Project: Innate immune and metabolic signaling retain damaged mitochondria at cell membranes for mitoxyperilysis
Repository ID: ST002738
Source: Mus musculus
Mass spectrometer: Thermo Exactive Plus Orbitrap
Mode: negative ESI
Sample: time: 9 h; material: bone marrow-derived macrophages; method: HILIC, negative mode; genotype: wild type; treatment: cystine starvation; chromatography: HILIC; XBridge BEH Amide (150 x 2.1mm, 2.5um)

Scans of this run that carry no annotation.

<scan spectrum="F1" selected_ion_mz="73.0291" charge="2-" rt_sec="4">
<mz_array>56.0704 57.0024 64.4459 73.0291</mz_array>
<intensity_array>2 2 2 100</intensity_array>
</scan>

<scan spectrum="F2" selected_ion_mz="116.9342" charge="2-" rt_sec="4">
<mz_array>73.0292 99.9258</mz_array>
<intensity_array>13 100</intensity_array>
</scan>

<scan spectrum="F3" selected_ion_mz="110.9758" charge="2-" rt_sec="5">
<mz_array>67.1297 69.0132 79.9571 82.1498 95.9523 110.9758</mz_array>
<intensity_array>1 1 9 1 1 100</intensity_array>
</scan>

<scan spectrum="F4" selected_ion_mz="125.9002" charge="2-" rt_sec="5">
<mz_array>51.1537 63.1425 79.7446 83.1995 91.6322 119.5194 125.8999 136.4064</mz_array>
<intensity_array>1 1 1 1 1 1 100 1</intensity_array>
</scan>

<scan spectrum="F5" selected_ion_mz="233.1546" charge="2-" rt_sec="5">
<mz_array>52.0780 53.8606 54.3664 58.2734 59.5227 61.5500 67.4672 70.1864 71.4173 73.5518 77.9689 81.4223 85.5178 91.3802 91.5702 103.2295 108.0217 115.0252 116.3990 138.8549 141.0018 154.9802 155.9889 159.3865 169.0659 194.0898 202.2987 214.9142 233.1549</mz_array>
<intensity_array>1 1 1 1 1 1 1 1 1 1 1 1 1 1 1 1 5 1 1 1 7 1 1 1 2 1 1 8 100</intensity_array>
</scan>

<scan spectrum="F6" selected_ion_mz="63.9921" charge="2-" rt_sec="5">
<mz_array>63.9620 63.9921</mz_array>
<intensity_array>8 100</intensity_array>
</scan>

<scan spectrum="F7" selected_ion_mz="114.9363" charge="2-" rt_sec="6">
<mz_array>51.0263 53.7020 59.0132 59.6126 62.4215 63.4523 63.8681 65.8175 71.0134 71.0498 80.8752 82.1112 95.0797 95.1873 97.9313 98.7341 108.3192 114.9338 114.9364 121.0976 123.8455 127.1780 131.1167 132.1105</mz_array>
<intensity_array>1 1 1 1 1 1 1 1 8 9 2 1 1 1 11 2 2 65 100 1 1 1 1 1</intensity_array>
</scan>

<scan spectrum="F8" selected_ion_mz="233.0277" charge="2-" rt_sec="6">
<mz_array>51.1376 52.3981 53.6310 54.4604 57.4705 64.0823 68.2133 69.6342 70.2844 74.2777 78.3428 86.2485 91.1318 107.6730 108.0217 131.0087 141.0015 146.9090 178.3127 199.1821 214.9146 216.4073 233.0279 234.8042</mz_array>
<intensity_array>3 3 3 3 3 3 3 3 3 3 4 3 3 4 6 4 5 4 4 4 16 4 100 4</intensity_array>
</scan>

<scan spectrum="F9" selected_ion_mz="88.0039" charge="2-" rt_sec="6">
<mz_array>51.9428 53.8751 56.2329 56.8030 58.6852 58.7639 59.5661 65.4681 69.6287 84.1941 88.0039 92.5825 97.7434</mz_array>
<intensity_array>55 57 60 57 49 52 55 71 67 66 100 60 58</intensity_array>
</scan>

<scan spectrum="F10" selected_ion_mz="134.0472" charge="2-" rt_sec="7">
<mz_array>55.9250 57.9616 60.1351 64.1466 65.4138 69.3582 70.4960 76.4861 80.9648 85.5973 91.6331 92.3485 107.0363 107.4401 120.2829 134.0473 136.4319 136.8483 154.7200</mz_array>
<intensity_array>2 2 2 2 2 2 2 2 2 2 3 2 4 2 2 100 2 2 2</intensity_array>
</scan>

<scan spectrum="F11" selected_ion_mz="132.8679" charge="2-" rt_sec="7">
<mz_array>50.9812 52.3339 66.3669 69.3066 71.2872 73.8721 74.5023 87.5659 103.9477 104.5668 106.8049 115.0038 117.4821 125.1550 131.2564 132.8680 138.6871 152.2774</mz_array>
<intensity_array>3 2 3 3 3 3 3 3 3 3 3 4 3 3 3 100 3 4</intensity_array>
</scan>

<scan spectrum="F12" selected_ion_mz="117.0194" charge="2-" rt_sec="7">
<mz_array>73.0292 99.9258</mz_array>
<intensity_array>10 100</intensity_array>
</scan>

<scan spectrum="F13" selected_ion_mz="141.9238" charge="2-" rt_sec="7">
<mz_array>50.1053 53.3623 53.9926 54.3202 56.0640 56.6113 57.4855 62.9906 64.4733 65.3781 67.3064 80.6118 91.6343 99.9258 109.9339 111.6038 114.9303 116.3351 116.9009 121.5192 128.2546 131.8561 137.3674 141.9239</mz_array>
<intensity_array>5 5 5 6 5 5 5 5 5 5 5 6 6 100 66 6 6 6 5 7 5 6 6 33</intensity_array>
</scan>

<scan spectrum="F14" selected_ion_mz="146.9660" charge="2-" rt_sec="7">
<mz_array>50.5993 50.6975 50.9653 51.3388 51.3625 52.7515 55.3044 61.9879 64.3160 80.8067 81.7964 82.0217 85.5848 104.8403 109.1401 119.5412</mz_array>
<intensity_array>3 2 2 2 2 2 3 100 3 3 3 3 3 3 3 3</intensity_array>
</scan>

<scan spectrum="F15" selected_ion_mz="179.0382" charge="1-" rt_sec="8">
<mz_array>54.0450 59.0132 84.1172 110.8687 112.9202 134.9903</mz_array>
<intensity_array>60 100 64 80 66 80</intensity_array>
</scan>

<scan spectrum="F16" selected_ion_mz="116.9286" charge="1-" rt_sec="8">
<mz_array>73.0292 99.9258 116.9286</mz_array>
<intensity_array>1 11 100</intensity_array>
</scan>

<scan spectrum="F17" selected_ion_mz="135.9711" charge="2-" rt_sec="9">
<mz_array>61.5769 80.9650 89.7426 105.9605 109.9420 116.7044 121.6588 125.4437 135.9711</mz_array>
<intensity_array>1 6 1 2 8 1 1 1 100</intensity_array>
</scan>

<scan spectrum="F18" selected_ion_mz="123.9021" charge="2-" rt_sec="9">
<mz_array>123.9022 123.9343 124.0075</mz_array>
<intensity_array>100 1 2</intensity_array>
</scan>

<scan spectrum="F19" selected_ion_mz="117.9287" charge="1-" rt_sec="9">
<mz_array>100.9259 117.9288</mz_array>
<intensity_array>12 100</intensity_array>
</scan>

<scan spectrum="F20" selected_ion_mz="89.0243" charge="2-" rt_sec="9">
<mz_array>53.9849 58.5427 65.9832 66.3833 72.4989 77.8231 82.0095 87.0085 89.0243 105.2832</mz_array>
<intensity_array>3 3 3 3 3 3 3 3 100 3</intensity_array>
</scan>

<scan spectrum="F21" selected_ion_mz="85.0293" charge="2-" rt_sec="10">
<mz_array>53.9979 60.8439 85.0293 90.7642 90.7670 91.0790 91.2358</mz_array>
<intensity_array>4 5 100 5 5 4 5</intensity_array>
</scan>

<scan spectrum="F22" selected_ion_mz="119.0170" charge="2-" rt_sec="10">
<mz_array>50.5522 52.0993 52.2932 52.9737 64.0525 66.2872 72.4989 73.9475 76.9698 78.2570 94.9806 95.8087 96.9329 101.9242 101.9302 111.7160 112.4069 119.0171 129.6754 130.5899 136.1361</mz_array>
<intensity_array>1 1 1 1 1 2 1 2 29 1 8 2 2 7 1 1 1 100 1 2 1</intensity_array>
</scan>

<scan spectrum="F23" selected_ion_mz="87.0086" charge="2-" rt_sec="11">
<mz_array>53.6236 54.1987 54.3352 54.9187 55.9005 58.3156 66.5713 69.3704 76.4767 87.0088 87.0110 89.3782 99.5330 102.9316</mz_array>
<intensity_array>11 10 12 9 11 10 11 10 11 100 14 10 13 11</intensity_array>
</scan>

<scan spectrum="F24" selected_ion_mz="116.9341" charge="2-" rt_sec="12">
<mz_array>73.0291 99.9258</mz_array>
<intensity_array>10 100</intensity_array>
</scan>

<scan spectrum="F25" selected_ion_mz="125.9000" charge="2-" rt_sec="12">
<mz_array>125.8999 125.9289 126.0198</mz_array>
<intensity_array>100 22 1</intensity_array>
</scan>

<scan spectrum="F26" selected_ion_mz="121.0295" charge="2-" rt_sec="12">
<mz_array>50.5999 54.0027 58.8914 60.9797 61.9467 65.0808 65.4535 65.8948 73.7259 79.3771 95.1614 96.2279 118.2452 121.0296 131.9962</mz_array>
<intensity_array>1 1 1 1 1 1 1 1 1 1 1 1 1 100 1</intensity_array>
</scan>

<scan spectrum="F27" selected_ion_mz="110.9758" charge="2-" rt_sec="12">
<mz_array>50.7498 57.9216 67.4516 76.7995 79.9571 83.6645 84.0068 85.1785 86.4166 89.4235 95.9346 95.9525 98.5094 110.9758 118.3056 118.5245 120.4437</mz_array>
<intensity_array>1 1 1 1 8 1 1 1 1 1 1 1 1 100 1 1 1</intensity_array>
</scan>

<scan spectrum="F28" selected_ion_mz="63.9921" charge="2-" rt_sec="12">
<mz_array>63.9620 63.9921</mz_array>
<intensity_array>8 100</intensity_array>
</scan>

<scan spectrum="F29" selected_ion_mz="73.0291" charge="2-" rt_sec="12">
<mz_array>60.2373 73.0292 86.2854</mz_array>
<intensity_array>3 100 3</intensity_array>
</scan>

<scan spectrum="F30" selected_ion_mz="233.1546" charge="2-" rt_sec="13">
<mz_array>53.0978 54.6127 58.2734 59.9058 73.2444 76.4713 79.3682 81.0981 84.0188 88.8609 92.4355 92.6712 95.0970 96.7232 106.3171 108.0218 127.6829 131.6028 133.6071 134.4861 137.3699 141.0017 155.9889 169.0662 174.5127 180.7318 214.9141 233.1548</mz_array>
<intensity_array>1 1 1 1 1 1 1 1 1 1 1 1 1 1 1 4 1 1 1 1 1 8 1 1 1 1 4 100</intensity_array>
</scan>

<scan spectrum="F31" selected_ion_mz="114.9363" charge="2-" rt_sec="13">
<mz_array>71.0134 71.0499 97.9313 114.9366</mz_array>
<intensity_array>1 2 3 100</intensity_array>
</scan>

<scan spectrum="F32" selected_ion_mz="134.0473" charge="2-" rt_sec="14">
<mz_array>58.9658 72.7348 77.2151 90.4819 91.6330 100.4650 105.0226 107.0362 134.0474</mz_array>
<intensity_array>1 1 1 1 2 1 1 2 100</intensity_array>
</scan>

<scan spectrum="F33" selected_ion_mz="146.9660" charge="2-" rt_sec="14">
<mz_array>58.2714 59.9402 61.9879 70.1580 78.4842 85.9232 98.8293 101.0145</mz_array>
<intensity_array>1 1 100 1 1 1 1 1</intensity_array>
</scan>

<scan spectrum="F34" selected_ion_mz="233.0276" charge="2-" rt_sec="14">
<mz_array>52.2799 52.9727 53.8994 58.2735 59.1793 62.0840 66.5807 72.4501 73.1472 75.6173 75.7085 77.1797 85.3851 91.6337 95.3680 97.4764 108.0216 108.9856 127.6119 141.0018 155.9891 158.7390 161.8365 168.3680 169.0659 208.4606 214.9144 233.0280</mz_array>
<intensity_array>1 1 1 2 1 1 1 1 1 1 1 1 1 1 1 1 7 1 1 8 3 1 1 1 2 1 5 100</intensity_array>
</scan>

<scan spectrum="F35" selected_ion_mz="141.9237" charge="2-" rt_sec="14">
<mz_array>50.1972 56.9525 58.3103 59.0132 60.0166 60.9462 62.1655 63.4382 68.9345 70.1100 73.2334 81.4173 87.2698 89.1490 99.9259 109.9340 113.2123 118.2267 141.9239</mz_array>
<intensity_array>2 2 2 5 5 2 2 2 2 2 2 2 3 2 100 57 2 3 23</intensity_array>
</scan>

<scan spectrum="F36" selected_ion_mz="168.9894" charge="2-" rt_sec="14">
<mz_array>57.4259 59.0415 73.4358 77.6673 78.8822 115.1478 123.5276 125.0973 135.4137 145.6082 168.9897 171.6065</mz_array>
<intensity_array>9 9 11 11 12 14 11 27 11 13 100 12</intensity_array>
</scan>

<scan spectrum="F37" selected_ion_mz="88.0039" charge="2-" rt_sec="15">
<mz_array>52.6411 58.7403 59.6442 60.7168 66.6331 73.4412 81.6717 88.0039 91.4361 95.6772</mz_array>
<intensity_array>78 64 60 81 89 81 70 100 70 84</intensity_array>
</scan>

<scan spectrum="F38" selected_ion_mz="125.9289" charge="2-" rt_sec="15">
<mz_array>125.8999 125.9290 126.0200</mz_array>
<intensity_array>100 25 1</intensity_array>
</scan>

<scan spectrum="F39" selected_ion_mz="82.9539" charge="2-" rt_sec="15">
<mz_array>54.1785 66.9587 78.2937 80.4134 80.9600 82.9539 94.7401 99.3101</mz_array>
<intensity_array>1 2 1 1 1 100 1 1</intensity_array>
</scan>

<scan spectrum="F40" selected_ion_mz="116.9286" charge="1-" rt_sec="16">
<mz_array>73.0292 99.9258 116.9287</mz_array>
<intensity_array>1 10 100</intensity_array>
</scan>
